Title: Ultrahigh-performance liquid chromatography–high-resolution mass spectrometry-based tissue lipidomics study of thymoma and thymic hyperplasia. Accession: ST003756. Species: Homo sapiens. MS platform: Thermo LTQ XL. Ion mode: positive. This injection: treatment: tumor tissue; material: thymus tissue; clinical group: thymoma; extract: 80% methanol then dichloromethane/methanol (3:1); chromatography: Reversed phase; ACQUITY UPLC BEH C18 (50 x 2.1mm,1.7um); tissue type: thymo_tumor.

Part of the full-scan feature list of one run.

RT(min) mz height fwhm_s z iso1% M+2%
8.53 854.574 1.6e4 7 - - -
8.54 733.594 2.6e4 10 - - -
8.54 930.607 2.3e4 9 - - -
8.54 720.555 2.1e4 17 - - -
8.54 786.824 2.1e4 6 - - -
8.54 786.390 1.9e4 5 - - -
8.54 810.738 1.7e4 6 - - -
8.55 932.621 1.0e5 12 1 67 -
8.55 760.711 3.8e4 5 - - -
8.55 786.734 3.1e4 7 - - -
8.55 880.589 2.6e4 23 1 70 -
8.55 802.575 2.1e4 11 - - -
8.55 754.535 1.9e4 4 - - -
8.55 636.547 1.9e4 4 - - -
8.55 735.518 1.8e4 8 - - -
8.57 760.520 9.5e4 19 - - -
8.57 740.524 2.9e4 11 - - -
8.57 736.595 2.4e4 7 - - -
8.57 767.542 2.3e4 17 - - -
8.57 338.342 2.3e4 18 - - -
8.57 760.888 2.2e4 16 - - -
8.57 760.858 2.2e4 8 - - -
8.57 839.561 1.7e4 19 - - -
8.58 782.605 9.2e4 11 - - -
8.58 872.651 2.5e4 10 - - -
8.58 900.594 2.2e4 10 - - -
8.58 618.419 2.1e4 10 - - -
8.58 719.578 2.0e4 17 - - -
8.60 813.638 5.6e4 10 - - -
8.60 734.477 2.8e4 10 - - -
8.60 756.553 2.3e4 10 - - -
8.60 392.288 1.9e4 10 - - -
8.60 241.572 1.7e4 10 - - -
8.60 734.655 1.7e4 4 - - -
8.61 906.606 1.4e5 20 1 46 -
8.61 862.630 1.3e5 14 1 53 22
8.61 818.603 6.9e4 12 1 61 -
8.61 734.625 4.5e4 17 - - -
8.61 734.513 4.0e4 10 1 40 -
8.61 734.672 2.3e4 14 - - -
8.61 170.066 2.2e4 13 - - -
8.61 780.588 1.8e4 4 - - -
8.61 888.647 1.6e4 7 - - -
8.61 734.680 1.6e4 8 - - -
8.63 777.562 6.7e4 17 - - -
8.63 783.610 5.1e4 10 - - -
8.63 749.531 2.7e4 16 - - -
8.63 780.635 2.7e4 11 - - -
8.63 772.524 2.1e4 7 - - -
8.63 114.066 1.9e4 8 - - -
8.64 734.597 1.2e5 12 1 49 -
8.64 735.547 5.1e4 13 - - -
8.64 734.507 4.3e4 16 1 37 -
8.64 734.531 3.2e4 17 - - -
8.64 735.642 1.9e4 5 - - -
8.64 189.102 1.7e4 8 - - -
8.66 734.605 1.2e5 9 - - -
8.66 734.524 4.1e4 20 - - -
8.66 756.591 3.1e4 8 - - -
8.67 820.583 2.2e4 10 - - -
8.67 761.727 1.8e4 5 - - -
8.67 822.635 1.7e4 10 - - -
8.68 776.559 1.6e5 18 - - -
8.68 734.540 1.1e5 12 - - -
8.68 812.557 3.8e4 17 - - -
8.68 734.641 3.2e4 12 - - -
8.68 738.583 2.9e4 14 - - -
8.68 771.577 2.0e4 8 - - -
8.68 203.156 1.7e4 10 - - -
8.70 812.584 6.3e4 20 1 36 -
8.70 812.642 6.1e4 12 - - -
8.70 762.615 4.8e4 10 - - -
8.70 184.073 1.9e4 20 - - -
8.70 735.522 1.8e4 6 - - -
8.71 786.676 1.6e5 7 - - -
8.71 760.655 8.7e4 20 - - -
8.71 812.652 5.0e4 14 - - -
8.71 812.692 2.4e4 4 - - -
8.73 824.554 5.7e4 24 - - -
8.73 788.565 5.6e4 9 1 38 -
8.73 137.045 4.8e4 10 - - -
8.73 786.892 3.8e4 6 - - -
8.73 854.575 2.0e4 12 - - -
8.74 174.691 8.4e4 3 - - -
8.74 809.586 7.5e4 37 - - -
8.74 787.493 5.2e4 17 - - -
8.74 174.803 4.8e4 5 - - -
8.74 816.626 1.9e4 13 - - -
8.74 392.287 1.6e4 11 - - -
8.74 283.548 1.5e4 33 - - -
8.76 198.167 9.6e4 6 - - -
8.76 786.426 7.1e4 22 1 45 -
8.76 798.089 3.6e4 16 - - -
8.76 786.254 3.4e4 5 - - -
8.76 171.912 3.3e4 8 - - -
8.76 786.945 3.0e4 6 2 106 -
8.76 193.360 3.0e4 24 - - -
8.76 760.429 2.1e4 7 - - -
8.76 788.758 2.1e4 13 - - -
8.76 193.482 1.5e4 19 - - -
8.77 786.465 1.0e5 16 - - -
8.77 786.776 7.1e4 14 1 63 -
8.77 786.787 7.0e4 10 1 72 -
8.77 200.032 6.1e4 4 - - -
8.77 786.339 4.8e4 18 1 52 -
8.77 429.451 4.0e4 7 - - -
8.77 966.260 3.7e4 7 - - -
8.77 171.800 3.1e4 17 - - -
8.77 786.197 2.8e4 11 - - -
8.77 787.004 2.7e4 4 3 93 -
8.77 786.954 2.7e4 10 3 75 -
8.77 787.140 2.2e4 10 3 213 -
8.77 618.408 2.2e4 8 - - -
8.77 792.647 2.1e4 17 - - -
8.77 735.547 2.0e4 14 - - -
8.77 315.516 2.0e4 8 - - -
8.79 786.504 1.2e5 17 1 58 -
8.79 787.694 6.2e4 19 1 49 -
8.79 786.858 4.0e4 18 - - -
8.79 787.040 3.0e4 6 - - -
8.79 787.055 3.0e4 7 - - -
8.79 786.154 2.6e4 12 - - -
8.79 786.918 2.6e4 7 - - -
8.79 786.143 2.5e4 14 - - -
8.79 789.809 2.0e4 3 - - -
8.79 197.154 1.9e4 18 - - -
8.80 786.717 1.3e5 18 1 40 -
8.80 787.677 1.2e5 19 1 40 -
8.80 786.480 1.2e5 17 1 40 -
8.80 787.719 7.0e4 19 - - -
8.80 786.318 5.9e4 10 2 86 -
8.80 786.357 4.6e4 11 2 145 -
8.80 786.902 4.6e4 8 2 80 -
8.80 786.888 4.5e4 12 1 68 41
8.80 786.299 4.1e4 16 1 63 -
8.80 805.572 3.0e4 15 2 110 -
8.80 786.100 2.8e4 8 - - -
8.80 760.473 2.7e4 7 - - -
8.80 788.435 2.3e4 11 2 81 -
8.80 786.131 2.2e4 12 - - -
8.80 788.025 2.0e4 8 - - -
8.82 789.627 9.9e4 18 - - -
8.82 786.350 6.7e4 14 3 181 -
8.82 786.326 4.8e4 17 2 105 -
8.82 787.868 4.4e4 5 - - -
8.82 273.494 3.9e4 18 - - -
8.82 797.589 3.7e4 21 - - -
8.82 786.204 3.1e4 15 1 53 -
8.82 198.246 2.0e4 11 - - -
8.82 789.198 2.0e4 5 - - -
8.82 789.243 1.9e4 12 3 115 -
8.82 200.040 1.8e4 5 - - -
8.83 196.653 1.3e5 23 - - -
8.83 198.165 9.9e4 10 - - -
8.83 788.570 8.1e4 14 1 27 -
8.83 788.580 8.1e4 10 1 27 -
8.83 200.035 6.8e4 18 - - -
8.83 196.903 5.6e4 25 - - -
8.83 786.850 4.4e4 20 2 65 -
8.83 789.171 4.4e4 17 - - -
8.83 786.842 4.3e4 12 2 67 -
8.83 429.440 3.7e4 3 - - -
8.83 786.907 3.5e4 10 2 106 -
8.83 786.184 2.8e4 18 - - -
8.83 618.386 2.7e4 4 - - -
8.83 174.914 2.7e4 10 - - -
8.83 786.087 2.4e4 11 - - -
8.83 792.568 2.4e4 7 - - -
8.83 785.979 2.2e4 10 - - -
8.83 793.048 2.2e4 20 - - -
8.83 241.560 2.0e4 5 - - -
8.84 196.778 6.1e4 16 - - -
8.84 786.282 4.7e4 10 1 49 -
8.84 786.243 3.8e4 13 - - -
8.84 786.959 3.0e4 7 2 155 -
8.84 786.172 2.6e4 12 - - -
8.84 789.490 2.1e4 10 - - -
8.84 315.505 2.0e4 4 - - -
8.86 786.710 1.3e5 18 1 61 24
8.86 786.491 1.2e5 17 - - -
8.86 200.037 6.1e4 9 - - -
8.86 787.752 6.0e4 15 - - -
8.86 786.924 3.9e4 17 1 72 -
8.86 787.903 3.8e4 8 - - -
8.86 870.551 3.5e4 17 - - -
8.86 786.933 3.2e4 11 - - -
8.86 787.881 2.8e4 15 - - -
8.86 789.046 2.7e4 5 - - -
8.86 786.982 2.4e4 17 - - -
8.86 780.237 2.0e4 23 - - -
8.86 198.082 1.9e4 52 - - -
8.86 412.777 1.8e4 12 - - -
8.86 610.184 1.6e4 13 - - -
8.87 800.132 3.9e4 6 - - -
8.87 786.260 3.9e4 16 - - -
8.87 786.218 3.4e4 13 - - -
8.87 787.943 2.7e4 11 - - -
8.87 692.522 2.2e4 7 - - -
8.87 788.214 1.6e4 9 - - -
8.89 786.272 4.6e4 16 1 50 -
